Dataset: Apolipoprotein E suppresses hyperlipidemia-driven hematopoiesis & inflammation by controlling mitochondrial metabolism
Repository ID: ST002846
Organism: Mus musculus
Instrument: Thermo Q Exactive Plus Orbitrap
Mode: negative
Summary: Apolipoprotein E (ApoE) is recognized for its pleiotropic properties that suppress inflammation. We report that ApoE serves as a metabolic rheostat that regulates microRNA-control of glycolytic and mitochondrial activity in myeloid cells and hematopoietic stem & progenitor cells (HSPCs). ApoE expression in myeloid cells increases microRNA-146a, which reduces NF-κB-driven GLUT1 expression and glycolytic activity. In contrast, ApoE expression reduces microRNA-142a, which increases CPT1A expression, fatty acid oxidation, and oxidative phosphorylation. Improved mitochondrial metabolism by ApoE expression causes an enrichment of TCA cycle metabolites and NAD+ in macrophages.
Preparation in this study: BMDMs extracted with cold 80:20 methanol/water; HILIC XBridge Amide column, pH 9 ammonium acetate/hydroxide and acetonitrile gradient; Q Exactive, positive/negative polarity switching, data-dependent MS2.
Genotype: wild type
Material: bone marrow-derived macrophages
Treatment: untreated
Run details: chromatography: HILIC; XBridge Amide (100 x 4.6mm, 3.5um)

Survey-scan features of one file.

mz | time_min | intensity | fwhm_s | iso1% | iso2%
207.0877 | 7.90 | 6.6e5 | 7 | - | -
251.1059 | 7.90 | 6.4e5 | 7 | - | -
149.0457 | 7.90 | 6.3e5 | 8 | - | -
229.1084 | 7.90 | 6.2e5 | 8 | - | -
102.0197 | 7.90 | 6.2e5 | 69 | - | -
161.0823 | 7.90 | 5.6e5 | 7 | - | -
146.8670 | 7.90 | 5.4e5 | 12 | - | -
321.0815 | 7.90 | 5.3e5 | 7 | - | -
219.0877 | 7.90 | 5.2e5 | 8 | - | -
96.9221 | 7.90 | 5.1e5 | 18 | - | -
211.0285 | 7.90 | 5.0e5 | 22 | - | -
192.9984 | 7.90 | 4.9e5 | 7 | - | -
271.1554 | 7.90 | 4.9e5 | 7 | - | -
168.8323 | 7.90 | 4.8e5 | 8 | - | -
114.0244 | 7.90 | 4.6e5 | 8 | - | -
257.1033 | 7.90 | 4.4e5 | 8 | - | -
249.0789 | 7.90 | 4.1e5 | 5 | - | -
225.0442 | 7.90 | 4.1e5 | 7 | - | -
235.0614 | 7.90 | 4.1e5 | 7 | - | -
314.9831 | 7.90 | 3.7e5 | 7 | - | -
99.0452 | 7.90 | 3.6e5 | 10 | - | -
185.0226 | 7.90 | 3.6e5 | 18 | - | -
148.9914 | 7.90 | 3.5e5 | 7 | - | -
132.8865 | 7.90 | 3.4e5 | 10 | - | -
234.0491 | 7.90 | 3.3e5 | 7 | - | -
243.0627 | 7.90 | 3.3e5 | 8 | - | -
166.0643 | 7.90 | 3.2e5 | 10 | - | -
190.0723 | 7.90 | 3.1e5 | 7 | - | -
128.0104 | 7.90 | 3.0e5 | 74 | - | -
141.0560 | 7.90 | 3.0e5 | 8 | - | -
217.1084 | 7.90 | 2.9e5 | 20 | - | -
221.0457 | 7.90 | 2.9e5 | 7 | - | -
101.0608 | 7.90 | 2.9e5 | 8 | - | -
227.0929 | 7.90 | 2.8e5 | 7 | - | -
143.0715 | 7.90 | 2.7e5 | 53 | - | -
389.0766 | 7.90 | 2.7e5 | 12 | - | -
213.1135 | 7.90 | 2.6e5 | 8 | - | -
229.1447 | 7.90 | 2.6e5 | 12 | - | -
235.0396 | 7.90 | 2.6e5 | 7 | - | -
241.1085 | 7.90 | 2.4e5 | 10 | - | -
199.0977 | 7.90 | 2.4e5 | 15 | - | -
186.0775 | 7.90 | 2.3e5 | 23 | - | -
174.0411 | 7.90 | 2.2e5 | 8 | - | -
229.1350 | 7.90 | 2.2e5 | 13 | - | -
253.1031 | 7.90 | 2.1e5 | 10 | - | -
99.9258 | 7.90 | 2.1e5 | 8 | - | -
148.8640 | 7.90 | 2.1e5 | 10 | - | -
279.0549 | 7.90 | 2.0e5 | 10 | - | -
235.0737 | 7.90 | 2.0e5 | 8 | - | -
213.0771 | 7.90 | 2.0e5 | 28 | - | -
184.0619 | 7.90 | 1.9e5 | 15 | - | -
194.0592 | 7.90 | 1.8e5 | 15 | - | -
267.0545 | 7.90 | 1.8e5 | 17 | - | -
85.0048 | 7.90 | 1.7e5 | 57 | - | -
241.0721 | 7.90 | 1.7e5 | 10 | - | -
315.1452 | 7.90 | 1.5e5 | 23 | - | -
103.0037 | 7.90 | 1.5e5 | 23 | - | -
119.9471 | 7.90 | 1.5e5 | 27 | - | -
166.0279 | 7.90 | 1.4e5 | 10 | - | -
152.8840 | 7.90 | 1.4e5 | 33 | - | -
122.9855 | 7.90 | 1.4e5 | 7 | - | -
183.0434 | 7.90 | 1.3e5 | 10 | - | -
209.0589 | 7.90 | 1.3e5 | 12 | - | -
273.1711 | 7.90 | 1.3e5 | 17 | - | -
189.1136 | 7.90 | 1.2e5 | 18 | - | -
135.0314 | 7.90 | 1.2e5 | 58 | - | -
227.1292 | 7.90 | 1.1e5 | 32 | - | -
156.0434 | 7.90 | 1.1e5 | 8 | - | -
127.0767 | 7.90 | 1.0e5 | 38 | - | -
195.0432 | 7.90 | 9.4e4 | 12 | - | -
127.9962 | 7.90 | 8.7e4 | 29 | - | -
103.0401 | 7.93 | 1.0e6 | 48 | - | -
132.9004 | 7.93 | 1.0e6 | 23 | - | -
88.9368 | 7.93 | 9.9e5 | 10 | - | -
89.0019 | 7.93 | 7.4e5 | 13 | - | -
387.0796 | 7.93 | 6.2e5 | 13 | - | -
112.8962 | 7.93 | 6.2e5 | 20 | - | -
172.0983 | 7.93 | 3.5e5 | 25 | - | -
89.0210 | 7.93 | 3.1e5 | 29 | - | -
130.0148 | 7.93 | 2.8e5 | 8 | - | -
88.8493 | 7.93 | 2.7e5 | 13 | - | -
173.1185 | 7.93 | 2.6e5 | 57 | - | -
161.8426 | 7.93 | 2.6e5 | 15 | - | -
188.9516 | 7.93 | 2.5e5 | 18 | - | -
88.9965 | 7.93 | 2.3e5 | 15 | - | -
154.9340 | 7.93 | 2.3e5 | 18 | - | -
182.9475 | 7.93 | 1.7e5 | 7 | - | -
371.1055 | 7.93 | 1.5e5 | 25 | - | -
190.9490 | 7.93 | 1.5e5 | 22 | - | -
150.8869 | 7.93 | 1.5e5 | 23 | - | -
291.2098 | 7.93 | 1.4e5 | 23 | - | -
139.0170 | 7.93 | 1.4e5 | 7 | - | -
140.0355 | 7.93 | 1.1e5 | 23 | - | -
194.9061 | 7.96 | 1.1e6 | 18 | - | -
146.9833 | 7.96 | 1.1e6 | 8 | - | -
243.9683 | 7.96 | 9.3e5 | 7 | - | -
351.1028 | 7.96 | 8.8e5 | 12 | 25 | -
162.9573 | 7.96 | 7.7e5 | 10 | - | -
129.0195 | 7.96 | 5.9e5 | 20 | - | -
170.9114 | 7.96 | 4.1e5 | 17 | - | -
137.0246 | 7.96 | 3.2e5 | 57 | - | -
148.9804 | 7.96 | 3.2e5 | 8 | - | -
157.0621 | 7.96 | 3.0e5 | 27 | - | -
152.9367 | 7.96 | 3.0e5 | 15 | - | -
164.9545 | 7.96 | 2.9e5 | 7 | - | -
195.9064 | 7.96 | 2.6e5 | 8 | - | -
222.9694 | 7.96 | 2.4e5 | 7 | - | -
198.9249 | 7.96 | 2.2e5 | 7 | - | -
159.8453 | 7.96 | 2.0e5 | 15 | - | -
184.8320 | 7.96 | 1.8e5 | 17 | - | -
225.0539 | 7.96 | 1.7e5 | 15 | - | -
117.0388 | 7.96 | 1.5e5 | 45 | - | -
239.0693 | 7.96 | 1.4e5 | 10 | - | -
135.9211 | 7.96 | 9.0e4 | 30 | - | -
165.0138 | 7.98 | 9.0e5 | 8 | - | -
89.0475 | 7.98 | 7.8e5 | 8 | - | -
168.9145 | 7.98 | 5.8e5 | 18 | - | -
89.0344 | 7.98 | 5.0e5 | 8 | - | -
117.0559 | 7.98 | 4.1e5 | 62 | - | -
216.0879 | 7.98 | 4.0e5 | 12 | - | -
89.0140 | 7.98 | 3.3e5 | 12 | - | -
165.0766 | 7.98 | 2.9e5 | 8 | - | -
165.0290 | 7.98 | 2.6e5 | 8 | - | -
184.0729 | 7.98 | 2.4e5 | 7 | - | -
164.9614 | 7.98 | 2.3e5 | 8 | - | -
138.8903 | 7.98 | 2.3e5 | 23 | - | -
199.0382 | 7.98 | 2.1e5 | 8 | - | -
145.0620 | 7.98 | 2.1e5 | 60 | - | -
252.0647 | 7.98 | 2.0e5 | 8 | - | -
343.0896 | 7.98 | 1.6e5 | 13 | - | -
77.0156 | 7.98 | 1.4e5 | 23 | - | -
164.9944 | 7.98 | 1.4e5 | 7 | - | -
138.0198 | 7.98 | 1.3e5 | 43 | - | -
86.0252 | 7.98 | 1.3e5 | 47 | - | -
160.9357 | 7.98 | 1.3e5 | 30 | - | -
149.9946 | 7.98 | 1.1e5 | 45 | - | -
89.0281 | 8.01 | 1.0e6 | 15 | - | -
165.2404 | 8.01 | 6.6e5 | 8 | - | -
105.0194 | 8.01 | 6.2e5 | 47 | - | -
201.8023 | 8.01 | 5.3e5 | 17 | - | -
150.0232 | 8.01 | 5.2e5 | 8 | - | -
218.8928 | 8.01 | 4.4e5 | 8 | - | -
88.9382 | 8.01 | 4.4e5 | 20 | - | -
147.0302 | 8.01 | 3.8e5 | 17 | - | -
162.0233 | 8.01 | 3.8e5 | 8 | - | -
164.7975 | 8.01 | 3.3e5 | 10 | - | -
89.0361 | 8.01 | 2.9e5 | 13 | - | -
77.0398 | 8.01 | 2.1e5 | 8 | - | -
89.0172 | 8.01 | 2.1e5 | 13 | - | -
158.8471 | 8.01 | 2.1e5 | 17 | - | -
233.0667 | 8.01 | 2.0e5 | 12 | - | -
197.0224 | 8.01 | 2.0e5 | 22 | - | -
169.0275 | 8.01 | 1.6e5 | 7 | - | -
188.1014 | 8.01 | 1.6e5 | 25 | - | -
128.1863 | 8.01 | 1.4e5 | 32 | - | -
140.9863 | 8.01 | 1.4e5 | 8 | - | -
166.8607 | 8.01 | 1.3e5 | 22 | - | -
187.0201 | 8.01 | 1.2e5 | 20 | - | -
122.9759 | 8.01 | 1.1e5 | 30 | - | -
174.0774 | 8.01 | 1.1e5 | 45 | - | -
288.9092 | 8.01 | 1.0e5 | 18 | - | -
241.0853 | 8.01 | 9.9e4 | 13 | - | -
316.7233 | 8.01 | 9.7e4 | 17 | - | -
132.0386 | 8.01 | 9.2e4 | 28 | - | -
95.9907 | 8.01 | 8.1e4 | 18 | - | -
164.8364 | 8.04 | 9.5e5 | 12 | - | -
145.0144 | 8.04 | 9.2e5 | 8 | - | -
167.8344 | 8.04 | 9.0e5 | 18 | - | -
231.0875 | 8.04 | 7.2e5 | 27 | - | -
137.8920 | 8.04 | 6.5e5 | 25 | - | -
258.0566 | 8.04 | 5.9e5 | 17 | - | -
260.0722 | 8.04 | 5.0e5 | 10 | - | -
259.1552 | 8.04 | 4.6e5 | 12 | - | -
156.0668 | 8.04 | 4.4e5 | 57 | - | -
98.0247 | 8.04 | 4.2e5 | 55 | - | -
205.0720 | 8.04 | 4.2e5 | 13 | - | -
170.8336 | 8.04 | 4.1e5 | 15 | - | -
188.0567 | 8.04 | 4.0e5 | 10 | - | -
182.0461 | 8.04 | 3.9e5 | 8 | - | -
127.0014 | 8.04 | 3.8e5 | 15 | - | -
145.0872 | 8.04 | 3.7e5 | 23 | - | -
205.1084 | 8.04 | 3.6e5 | 18 | - | -
191.0564 | 8.04 | 3.4e5 | 25 | - | -
168.8363 | 8.04 | 3.2e5 | 13 | - | -
157.8628 | 8.04 | 2.9e5 | 13 | - | -
194.9558 | 8.04 | 2.8e5 | 15 | - | -
187.0727 | 8.04 | 2.7e5 | 20 | - | -
220.8899 | 8.04 | 2.5e5 | 8 | - | -
289.0931 | 8.04 | 2.4e5 | 32 | - | -
255.1240 | 8.04 | 2.1e5 | 20 | - | -
127.0402 | 8.04 | 2.0e5 | 22 | - | -
261.0982 | 8.04 | 1.9e5 | 17 | - | -
301.1298 | 8.04 | 1.9e5 | 13 | - | -
172.8307 | 8.04 | 1.8e5 | 15 | - | -
235.0824 | 8.04 | 1.8e5 | 17 | - | -
217.0526 | 8.04 | 1.8e5 | 7 | - | -
273.0982 | 8.04 | 1.7e5 | 25 | - | -
112.0406 | 8.04 | 1.7e5 | 66 | - | -
243.0460 | 8.04 | 1.6e5 | 43 | - | -
303.1452 | 8.04 | 1.6e5 | 15 | - | -
174.9032 | 8.04 | 1.6e5 | 7 | - | -
182.8348 | 8.04 | 1.6e5 | 18 | - | -
223.0650 | 8.04 | 1.6e5 | 15 | - | -
118.9309 | 8.04 | 1.5e5 | 8 | - | -
245.0668 | 8.04 | 1.5e5 | 20 | - | -
259.0409 | 8.04 | 1.5e5 | 37 | - | -
102.9568 | 8.04 | 1.5e5 | 12 | - | -
178.9785 | 8.04 | 1.4e5 | 15 | - | -
130.0592 | 8.04 | 1.4e5 | 45 | - | -
114.0198 | 8.04 | 1.2e5 | 22 | - | -
319.0081 | 8.04 | 1.2e5 | 30 | - | -
271.0826 | 8.04 | 1.1e5 | 25 | - | -
185.1185 | 8.04 | 9.8e4 | 38 | - | -
169.0873 | 8.04 | 8.5e4 | 30 | - | -
275.0361 | 8.07 | 4.1e5 | 32 | - | -
156.0305 | 8.07 | 3.9e5 | 10 | - | -
74.0249 | 8.07 | 3.8e5 | 60 | - | -
174.8398 | 8.07 | 3.1e5 | 10 | - | -
245.1396 | 8.07 | 3.0e5 | 22 | - | -
193.8158 | 8.07 | 3.0e5 | 17 | - | -
172.8426 | 8.07 | 2.9e5 | 13 | - | -
158.0460 | 8.07 | 2.8e5 | 18 | - | -
154.8690 | 8.07 | 2.7e5 | 13 | - | -
289.1295 | 8.07 | 2.0e5 | 28 | - | -
180.0437 | 8.07 | 1.9e5 | 12 | - | -
170.0462 | 8.07 | 1.9e5 | 35 | - | -
127.0151 | 8.07 | 1.8e5 | 71 | - | -
224.0333 | 8.07 | 1.8e5 | 10 | - | -
275.1137 | 8.07 | 1.7e5 | 38 | - | -
213.0174 | 8.07 | 1.7e5 | 38 | - | -
156.8660 | 8.07 | 1.5e5 | 15 | - | -
125.9002 | 8.07 | 1.4e5 | 13 | - | -
126.0562 | 8.07 | 1.3e5 | 45 | - | -
151.8744 | 8.07 | 1.3e5 | 12 | - | -
300.7493 | 8.07 | 9.5e4 | 18 | - | -
186.0178 | 8.07 | 9.2e4 | 10 | - | -
258.7644 | 8.07 | 8.5e4 | 8 | - | -
192.9589 | 8.10 | 7.6e5 | 22 | - | -
184.0206 | 8.10 | 3.2e5 | 17 | - | -
176.9813 | 8.10 | 3.1e5 | 17 | - | -
190.9706 | 8.10 | 2.3e5 | 47 | - | -
196.0730 | 8.10 | 2.0e5 | 15 | - | -
136.0076 | 8.10 | 1.8e5 | 7 | - | -
174.0040 | 8.10 | 1.7e5 | 20 | - | -
95.9940 | 8.10 | 1.2e5 | 30 | - | -
155.0114 | 8.10 | 9.5e4 | 13 | - | -
313.0518 | 8.10 | 6.8e4 | 27 | - | -
120.0385 | 8.12 | 5.4e5 | 73 | - | -
163.0615 | 8.12 | 5.2e5 | 15 | - | -
281.0014 | 8.12 | 2.7e5 | 25 | - | -
252.9790 | 8.12 | 2.3e5 | 23 | - | -
249.0407 | 8.12 | 2.2e5 | 20 | - | -
151.0614 | 8.12 | 2.1e5 | 13 | - | -
286.9122 | 8.12 | 2.1e5 | 23 | - | -
192.9674 | 8.12 | 1.9e5 | 38 | - | -
237.0901 | 8.12 | 1.9e5 | 12 | - | -
300.0679 | 8.12 | 1.8e5 | 33 | - | -
273.0565 | 8.12 | 1.7e5 | 38 | - | -
131.9570 | 8.12 | 1.7e5 | 42 | - | -
152.9962 | 8.12 | 1.7e5 | 12 | - | -
317.1248 | 8.12 | 1.6e5 | 17 | - | -
398.1052 | 8.12 | 1.6e5 | 33 | - | -
121.0393 | 8.12 | 1.4e5 | 30 | - | -
327.0677 | 8.12 | 1.3e5 | 37 | - | -
183.0666 | 8.12 | 1.1e5 | 23 | - | -
119.0307 | 8.12 | 1.1e5 | 15 | - | -
259.0599 | 8.12 | 9.5e4 | 10 | - | -
278.9120 | 8.12 | 8.8e4 | 7 | - | -
83.0255 | 8.15 | 7.8e5 | 52 | - | -
137.0358 | 8.15 | 5.8e5 | 23 | - | -
126.9052 | 8.15 | 3.9e5 | 33 | - | -
89.0467 | 8.15 | 2.6e5 | 35 | - | -
169.8345 | 8.15 | 2.2e5 | 15 | - | -
271.0410 | 8.15 | 2.0e5 | 25 | - | -
188.9818 | 8.15 | 2.0e5 | 15 | - | -
191.0351 | 8.15 | 1.7e5 | 13 | - | -
150.0397 | 8.15 | 1.7e5 | 18 | - | -
269.1031 | 8.15 | 1.7e5 | 23 | - | -
236.9529 | 8.15 | 1.6e5 | 23 | - | -
227.0561 | 8.15 | 1.4e5 | 25 | - | -
326.1250 | 8.15 | 1.3e5 | 27 | - | -
171.8317 | 8.15 | 1.2e5 | 15 | - | -
342.0788 | 8.15 | 1.0e5 | 30 | - | -
176.0568 | 8.15 | 9.5e4 | 13 | - | -
176.0011 | 8.15 | 6.2e4 | 15 | - | -
149.0610 | 8.18 | 9.2e5 | 8 | - | -
127.8841 | 8.18 | 1.3e5 | 34 | - | -
113.0610 | 8.18 | 1.2e5 | 13 | - | -
152.0487 | 8.18 | 1.1e5 | 15 | - | -
128.0718 | 8.18 | 8.1e4 | 55 | - | -
241.0719 | 8.18 | 7.5e4 | 20 | - | -
159.0108 | 8.21 | 8.7e5 | 7 | - | -
110.9855 | 8.21 | 4.6e5 | 30 | - | -
173.0265 | 8.21 | 3.9e5 | 8 | - | -
181.0145 | 8.21 | 3.2e5 | 7 | - | -
171.0666 | 8.23 | 5.7e5 | 37 | - | -
229.0719 | 8.23 | 5.2e5 | 22 | - | -
158.9102 | 8.23 | 4.6e5 | 66 | - | -
112.9226 | 8.23 | 2.7e5 | 66 | - | -
87.0454 | 8.23 | 2.6e5 | 8 | - | -
215.0561 | 8.23 | 2.4e5 | 12 | - | -
72.9933 | 8.23 | 2.2e5 | 40 | - | -
134.9759 | 8.23 | 1.4e5 | 12 | - | -
92.0257 | 8.23 | 1.3e5 | 32 | - | -
209.0491 | 8.23 | 1.1e5 | 12 | - | -
176.0933 | 8.23 | 1.1e5 | 8 | - | -
77.0147 | 8.23 | 9.7e4 | 17 | - | -
247.0827 | 8.23 | 9.1e4 | 20 | - | -
133.9541 | 8.23 | 7.2e4 | 17 | - | -
362.1019 | 8.23 | 6.7e4 | 10 | - | -
285.0981 | 8.23 | 6.7e4 | 12 | - | -
96.9697 | 8.26 | 7.3e5 | 30 | - | -
203.0564 | 8.26 | 5.6e5 | 8 | - | -
135.9711 | 8.26 | 3.3e5 | 32 | - | -
158.9393 | 8.26 | 3.1e5 | 32 | - | -
287.1139 | 8.26 | 2.4e5 | 32 | - | -
157.0872 | 8.26 | 2.1e5 | 66 | - | -
110.0248 | 8.26 | 1.6e5 | 71 | - | -
215.0689 | 8.26 | 7.6e4 | 18 | - | -
115.0402 | 8.29 | 7.9e5 | 68 | 8 | -
255.8224 | 8.29 | 7.4e5 | 28 | - | -
257.8194 | 8.29 | 7.0e5 | 30 | - | -
133.0524 | 8.29 | 4.2e5 | 40 | - | -
98.9668 | 8.29 | 2.6e5 | 27 | - | -
255.0644 | 8.29 | 1.2e5 | 22 | - | -
259.8164 | 8.32 | 2.8e5 | 28 | - | -
89.0025 | 8.32 | 2.0e5 | 8 | - | -
160.9115 | 8.32 | 1.4e5 | 45 | - | -
299.8665 | 8.32 | 1.2e5 | 25 | - | -
114.9364 | 8.32 | 1.1e5 | 23 | - | -
215.1197 | 8.32 | 1.1e5 | 8 | - | -
120.0351 | 8.32 | 8.1e4 | 38 | - | -
167.0465 | 8.32 | 5.5e4 | 12 | - | -
215.0416 | 8.35 | 4.4e5 | 18 | - | -
215.0439 | 8.35 | 4.2e5 | 20 | - | -
215.0246 | 8.35 | 3.8e5 | 12 | 55 | -
122.0249 | 8.35 | 1.9e5 | 71 | - | -
214.9476 | 8.35 | 1.5e5 | 17 | - | -
283.0301 | 8.35 | 1.3e5 | 20 | - | -
221.0589 | 8.35 | 5.9e4 | 15 | - | -
123.9022 | 8.37 | 6.3e5 | 40 | - | -
242.0520 | 8.37 | 4.2e5 | 17 | - | -
367.1058 | 8.37 | 2.6e5 | 15 | - | -
156.0015 | 8.37 | 2.6e5 | 33 | - | -
214.7030 | 8.37 | 2.3e5 | 17 | - | -
217.0190 | 8.37 | 1.6e5 | 15 | - | -
156.0054 | 8.37 | 1.1e5 | 33 | - | -
127.8975 | 8.37 | 9.5e4 | 32 | - | -
319.1403 | 8.37 | 7.7e4 | 17 | - | -
90.0190 | 8.37 | 7.6e4 | 46 | - | -
186.1137 | 8.37 | 5.6e4 | 13 | - | -
169.8777 | 8.37 | 5.6e4 | 20 | - | -
138.9878 | 8.40 | 2.1e5 | 32 | - | -
217.0213 | 8.40 | 1.4e5 | 15 | - | -
234.9760 | 8.40 | 1.1e5 | 40 | - | -
230.0305 | 8.40 | 9.1e4 | 15 | - | -
305.1245 | 8.40 | 8.5e4 | 7 | - | -
205.0528 | 8.40 | 7.9e4 | 17 | - | -
111.0089 | 8.40 | 6.6e4 | 27 | - | -
217.0033 | 8.43 | 1.0e6 | 45 | 9 | -
131.0715 | 8.43 | 4.0e5 | 52 | - | -
232.0098 | 8.43 | 2.5e5 | 12 | - | -
125.9003 | 8.43 | 2.1e5 | 30 | - | -
215.0470 | 8.43 | 2.0e5 | 17 | - | -
238.0253 | 8.43 | 2.0e5 | 17 | - | -
112.9828 | 8.43 | 1.6e5 | 32 | - | -
248.9735 | 8.43 | 1.4e5 | 40 | - | -
215.1172 | 8.43 | 1.4e5 | 18 | - | -
215.0501 | 8.43 | 1.1e5 | 15 | - | -
274.0609 | 8.43 | 9.4e4 | 10 | - | -
366.1098 | 8.43 | 9.4e4 | 8 | - | -
77.0157 | 8.43 | 8.7e4 | 28 | - | -
88.8495 | 8.43 | 8.4e4 | 33 | - | -
240.0224 | 8.43 | 7.9e4 | 13 | - | -
211.9302 | 8.43 | 6.3e4 | 15 | - | -
137.9913 | 8.43 | 5.7e4 | 18 | - | -
152.0356 | 8.43 | 5.4e4 | 15 | - | -
156.9125 | 8.46 | 8.6e5 | 66 | - | -
245.0435 | 8.46 | 4.6e5 | 15 | - | -
116.9287 | 8.46 | 4.6e5 | 40 | - | -
253.9993 | 8.46 | 4.3e5 | 18 | - | -
201.0258 | 8.46 | 4.3e5 | 38 | 13 | -
210.0046 | 8.46 | 4.0e5 | 12 | - | -
216.0432 | 8.46 | 3.2e5 | 17 | - | -
171.1029 | 8.46 | 2.7e5 | 69 | - | -
262.0697 | 8.46 | 2.1e5 | 13 | - | -
159.0108 | 8.46 | 2.0e5 | 12 | - | -
333.1561 | 8.46 | 1.9e5 | 12 | - | -
136.9913 | 8.46 | 1.7e5 | 32 | - | -
194.0462 | 8.46 | 1.5e5 | 12 | - | -
324.0942 | 8.46 | 1.5e5 | 12 | - | -
197.0130 | 8.46 | 1.4e5 | 10 | - | -
218.0403 | 8.46 | 1.4e5 | 17 | - | -
275.1501 | 8.46 | 1.2e5 | 32 | - | -
166.0148 | 8.46 | 1.2e5 | 13 | - | -
199.0726 | 8.46 | 8.6e4 | 13 | - | -
193.0718 | 8.46 | 7.8e4 | 12 | - | -
151.0402 | 8.46 | 7.3e4 | 25 | - | -
144.0304 | 8.48 | 9.4e5 | 15 | - | -
126.0198 | 8.48 | 6.1e5 | 17 | - | -
